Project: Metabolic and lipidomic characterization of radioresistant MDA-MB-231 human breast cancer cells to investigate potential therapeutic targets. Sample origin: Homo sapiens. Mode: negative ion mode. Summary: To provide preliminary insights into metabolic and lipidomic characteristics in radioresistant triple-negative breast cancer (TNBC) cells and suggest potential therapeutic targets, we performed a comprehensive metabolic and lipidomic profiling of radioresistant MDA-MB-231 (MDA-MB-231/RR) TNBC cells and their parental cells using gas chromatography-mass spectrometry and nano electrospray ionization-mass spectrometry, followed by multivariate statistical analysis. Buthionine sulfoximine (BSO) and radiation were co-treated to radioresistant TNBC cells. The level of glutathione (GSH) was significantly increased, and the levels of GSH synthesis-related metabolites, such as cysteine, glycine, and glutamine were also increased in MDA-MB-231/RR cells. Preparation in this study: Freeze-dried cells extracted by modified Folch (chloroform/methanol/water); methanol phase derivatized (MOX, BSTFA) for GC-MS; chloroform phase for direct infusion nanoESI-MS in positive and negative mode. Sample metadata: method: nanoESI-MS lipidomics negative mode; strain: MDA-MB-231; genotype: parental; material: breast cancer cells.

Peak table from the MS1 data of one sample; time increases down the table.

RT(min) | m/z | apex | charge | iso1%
1.42 | 612.9 | 4.4e3 | - | -
1.42 | 579.2 | 3.8e3 | - | -
1.42 | 630.8 | 3.3e3 | - | -
1.42 | 1064.5 | 2.9e3 | - | -
1.42 | 1038.6 | 2.7e3 | - | -
1.42 | 612.1 | 5.5e3 | - | -
1.42 | 836.6 | 4.5e3 | - | -
1.42 | 784.8 | 4.2e3 | - | -
1.42 | 591.1 | 3.5e3 | - | -
1.42 | 558.5 | 6.5e3 | - | -
1.42 | 611.9 | 5.1e3 | - | -
1.42 | 608.0 | 5.0e3 | - | -
1.42 | 580.2 | 3.9e3 | - | -
1.42 | 593.2 | 3.8e3 | - | -
1.42 | 776.5 | 3.3e3 | 1 | 77
1.42 | 745.6 | 2.7e3 | - | -
1.42 | 1068.1 | 2.6e3 | - | -
1.42 | 648.3 | 2.3e3 | - | -
1.42 | 511.0 | 5.7e3 | - | -
1.42 | 611.3 | 5.5e3 | - | -
1.42 | 559.5 | 5.4e3 | - | -
1.42 | 592.1 | 5.3e3 | - | -
1.42 | 510.8 | 4.6e3 | - | -
1.42 | 596.5 | 4.3e3 | - | -
1.42 | 609.6 | 3.8e3 | - | -
1.42 | 581.2 | 3.5e3 | - | -
1.42 | 1065.4 | 2.9e3 | - | -
1.42 | 637.0 | 2.4e3 | - | -
1.42 | 619.4 | 2.3e3 | - | -
1.42 | 841.9 | 2.3e3 | - | -
1.43 | 616.0 | 6.4e3 | - | -
1.43 | 582.4 | 5.9e3 | - | -
1.43 | 577.8 | 3.9e3 | - | -
1.43 | 762.4 | 3.6e3 | - | -
1.43 | 835.1 | 2.8e3 | - | -
1.43 | 792.5 | 2.5e3 | - | -
1.43 | 550.8 | 2.3e3 | - | -
1.43 | 596.2 | 5.6e3 | - | -
1.43 | 718.6 | 4.1e3 | - | -
1.43 | 773.6 | 2.9e3 | - | -
1.43 | 865.0 | 2.9e3 | - | -
1.43 | 749.7 | 2.8e3 | - | -
1.43 | 553.2 | 2.4e3 | - | -
1.43 | 809.9 | 3.4e3 | - | -
1.43 | 1064.7 | 2.9e3 | - | -
1.43 | 508.1 | 2.5e3 | - | -
1.43 | 760.9 | 6.1e3 | - | -
1.43 | 589.5 | 4.1e3 | - | -
1.43 | 600.1 | 3.4e3 | 1 | 53
1.43 | 775.8 | 2.6e3 | - | -
1.43 | 785.0 | 5.4e3 | - | -
1.43 | 748.6 | 5.2e3 | - | -
1.43 | 592.3 | 4.0e3 | - | -
1.43 | 1067.2 | 3.2e3 | - | -
1.43 | 642.0 | 2.8e3 | - | -
1.44 | 863.6 | 6.2e3 | - | -
1.44 | 567.3 | 4.1e3 | - | -
1.44 | 591.9 | 3.4e3 | - | -
1.44 | 1040.5 | 3.4e3 | 1 | 91
1.44 | 844.4 | 3.1e3 | - | -
1.44 | 533.1 | 3.1e3 | - | -
1.44 | 1066.5 | 3.0e3 | - | -
1.44 | 777.5 | 3.0e3 | - | -
1.44 | 1014.6 | 2.9e3 | - | -
1.44 | 575.8 | 2.8e3 | - | -
1.44 | 837.8 | 2.5e3 | - | -
1.44 | 577.4 | 2.3e3 | - | -
1.44 | 609.9 | 5.3e3 | - | -
1.44 | 616.6 | 4.1e3 | - | -
1.44 | 581.9 | 3.3e3 | - | -
1.44 | 1062.3 | 2.7e3 | - | -
1.44 | 1039.1 | 2.5e3 | - | -
1.44 | 581.6 | 2.3e3 | - | -
1.44 | 807.6 | 6.1e3 | - | -
1.44 | 616.0 | 5.5e3 | - | -
1.44 | 861.6 | 5.1e3 | - | -
1.44 | 1012.5 | 2.9e3 | 1 | 48
1.44 | 1012.2 | 2.7e3 | 1 | 52
1.44 | 1038.9 | 2.5e3 | - | -
1.44 | 533.6 | 2.3e3 | - | -
1.44 | 548.4 | 2.3e3 | - | -
1.44 | 834.5 | 4.1e3 | - | -
1.44 | 1040.8 | 3.2e3 | - | -
1.44 | 1062.6 | 2.6e3 | - | -
1.44 | 818.0 | 2.3e3 | - | -
1.44 | 835.6 | 5.9e3 | - | -
1.44 | 509.2 | 5.6e3 | - | -
1.44 | 538.4 | 4.9e3 | - | -
1.44 | 556.7 | 4.9e3 | - | -
1.44 | 761.7 | 4.7e3 | - | -
1.44 | 557.0 | 4.5e3 | - | -
1.44 | 590.8 | 3.2e3 | - | -
1.44 | 632.0 | 3.1e3 | - | -
1.44 | 757.7 | 3.0e3 | - | -
1.44 | 639.9 | 2.9e3 | - | -
1.44 | 602.2 | 2.9e3 | - | -
1.44 | 507.1 | 2.5e3 | - | -
1.44 | 1087.6 | 2.4e3 | - | -
1.45 | 539.4 | 5.2e3 | - | -
1.45 | 621.0 | 3.0e3 | - | -
1.45 | 883.6 | 2.7e3 | - | -
1.45 | 790.6 | 2.6e3 | - | -
1.45 | 1064.2 | 2.5e3 | - | -
1.45 | 819.8 | 2.3e3 | - | -
1.45 | 814.4 | 2.3e3 | - | -
1.45 | 607.0 | 4.9e3 | - | -
1.45 | 540.4 | 3.2e3 | - | -
1.45 | 804.5 | 2.7e3 | - | -
1.45 | 511.3 | 5.7e3 | - | -
1.45 | 790.4 | 4.8e3 | 1 | 53
1.45 | 613.0 | 4.3e3 | - | -
1.45 | 539.9 | 2.9e3 | - | -
1.45 | 888.2 | 2.8e3 | - | -
1.45 | 1086.6 | 2.4e3 | - | -
1.45 | 598.2 | 2.3e3 | - | -
1.45 | 612.1 | 5.3e3 | - | -
1.45 | 808.9 | 4.6e3 | - | -
1.45 | 551.1 | 4.1e3 | - | -
1.45 | 812.5 | 3.6e3 | - | -
1.45 | 889.6 | 3.2e3 | - | -
1.45 | 750.6 | 2.8e3 | - | -
1.45 | 600.4 | 2.5e3 | - | -
1.45 | 647.2 | 2.4e3 | - | -
1.45 | 745.7 | 2.4e3 | - | -
1.45 | 721.6 | 2.4e3 | - | -
1.45 | 634.4 | 2.3e3 | - | -
1.46 | 758.0 | 4.6e3 | - | -
1.46 | 590.4 | 3.4e3 | - | -
1.46 | 774.5 | 3.0e3 | - | -
1.46 | 633.4 | 2.8e3 | - | -
1.46 | 1061.6 | 2.4e3 | - | -
1.46 | 793.5 | 2.4e3 | - | -
1.46 | 581.1 | 2.9e3 | - | -
1.46 | 599.1 | 2.6e3 | - | -
1.46 | 623.8 | 2.4e3 | - | -
1.46 | 762.5 | 2.4e3 | 1 | 47
1.46 | 785.1 | 5.6e3 | - | -
1.46 | 810.0 | 4.0e3 | - | -
1.46 | 775.6 | 3.0e3 | - | -
1.46 | 1069.8 | 2.6e3 | 1 | 58
1.46 | 773.6 | 2.5e3 | - | -
1.46 | 535.7 | 5.6e3 | - | -
1.46 | 508.5 | 4.7e3 | - | -
1.46 | 719.7 | 3.4e3 | - | -
1.46 | 618.2 | 3.2e3 | 1 | 63
1.46 | 551.5 | 3.2e3 | - | -
1.46 | 640.2 | 2.9e3 | - | -
1.46 | 844.6 | 2.8e3 | - | -
1.46 | 551.9 | 2.7e3 | - | -
1.46 | 746.5 | 2.7e3 | - | -
1.46 | 630.3 | 2.5e3 | - | -
1.46 | 608.7 | 6.4e3 | - | -
1.46 | 595.2 | 5.6e3 | - | -
1.46 | 577.9 | 4.6e3 | - | -
1.46 | 590.1 | 3.9e3 | - | -
1.46 | 549.0 | 3.5e3 | - | -
1.46 | 864.6 | 3.2e3 | - | -
1.46 | 749.7 | 3.1e3 | - | -
1.47 | 808.2 | 5.1e3 | - | -
1.47 | 776.6 | 3.8e3 | - | -
1.47 | 597.3 | 3.6e3 | - | -
1.47 | 606.9 | 5.0e3 | - | -
1.47 | 806.9 | 3.5e3 | - | -
1.47 | 606.4 | 3.4e3 | - | -
1.47 | 722.5 | 2.5e3 | - | -
1.47 | 589.0 | 5.0e3 | - | -
1.47 | 578.6 | 3.4e3 | - | -
1.47 | 1039.1 | 2.3e3 | - | -
1.47 | 591.4 | 2.9e3 | - | -
1.47 | 834.9 | 2.5e3 | - | -
1.47 | 831.3 | 2.4e3 | - | -
1.47 | 861.5 | 5.4e3 | - | -
1.47 | 580.4 | 3.9e3 | - | -
1.47 | 595.7 | 3.7e3 | - | -
1.47 | 837.6 | 3.2e3 | - | -
1.47 | 859.6 | 2.7e3 | - | -
1.47 | 1040.3 | 2.7e3 | - | -
1.47 | 1012.7 | 2.6e3 | - | -
1.48 | 559.5 | 5.9e3 | - | -
1.48 | 561.6 | 5.6e3 | - | -
1.48 | 612.1 | 5.2e3 | - | -
1.48 | 759.4 | 5.1e3 | - | -
1.48 | 552.5 | 3.3e3 | - | -
1.48 | 1064.7 | 2.7e3 | - | -
1.48 | 816.5 | 2.4e3 | - | -
1.48 | 523.1 | 2.3e3 | - | -
1.48 | 510.2 | 4.0e3 | - | -
1.48 | 774.6 | 2.8e3 | - | -
1.48 | 1041.7 | 2.7e3 | 1 | 71
1.48 | 883.6 | 2.6e3 | 1 | 67
1.48 | 1040.1 | 2.6e3 | - | -
1.48 | 859.7 | 2.6e3 | - | -
1.48 | 792.4 | 2.4e3 | - | -
1.48 | 538.7 | 5.9e3 | - | -
1.48 | 757.9 | 4.1e3 | - | -
1.48 | 807.0 | 3.9e3 | - | -
1.48 | 805.5 | 3.5e3 | - | -
1.48 | 533.1 | 3.3e3 | - | -
1.48 | 591.2 | 3.2e3 | - | -
1.48 | 1060.1 | 2.4e3 | - | -
